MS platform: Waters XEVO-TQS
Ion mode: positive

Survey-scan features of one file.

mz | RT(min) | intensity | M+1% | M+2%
279.061 | 18.12 | 6.5e6 | - | -
137.192 | 18.12 | 6.3e6 | - | -
135.591 | 18.18 | 2.1e7 | - | -
782.637 | 18.18 | 8.4e6 | - | -
247.372 | 18.18 | 7.9e6 | - | -
247.052 | 18.23 | 9.3e6 | - | -
278.997 | 18.23 | 7.2e6 | - | -
132.262 | 18.23 | 7.1e6 | - | -
305.436 | 18.28 | 7.0e6 | - | -
756.779 | 18.28 | 6.8e6 | - | -
124.835 | 18.28 | 6.4e6 | - | -
136.296 | 18.33 | 3.6e7 | - | -
359.786 | 18.33 | 6.2e6 | - | -
246.988 | 18.39 | 1.0e7 | - | -
304.796 | 18.39 | 7.1e6 | - | -
305.500 | 18.39 | 6.2e6 | - | -
333.731 | 18.39 | 6.2e6 | - | -
135.911 | 18.44 | 4.5e7 | - | -
136.232 | 18.44 | 4.0e7 | - | -
132.198 | 18.44 | 7.6e6 | - | -
756.971 | 18.44 | 6.9e6 | - | -
136.168 | 18.49 | 4.2e7 | - | -
757.355 | 18.49 | 7.0e6 | - | -
124.900 | 18.49 | 6.5e6 | - | -
782.317 | 18.55 | 1.1e7 | - | -
246.732 | 18.55 | 9.8e6 | - | -
279.189 | 18.55 | 6.8e6 | - | -
149.932 | 18.60 | 1.2e7 | - | -
149.740 | 18.60 | 1.2e7 | - | -
150.317 | 18.60 | 1.2e7 | - | -
246.860 | 18.60 | 9.3e6 | - | -
135.975 | 18.65 | 4.4e7 | - | -
135.783 | 18.65 | 3.9e7 | - | -
305.244 | 18.65 | 8.3e6 | - | -
225.925 | 18.65 | 8.0e6 | - | -
278.869 | 18.65 | 7.3e6 | - | -
783.789 | 18.65 | 6.4e6 | - | -
246.924 | 18.70 | 9.6e6 | - | -
135.719 | 18.76 | 3.3e7 | - | -
150.060 | 18.76 | 1.4e7 | - | -
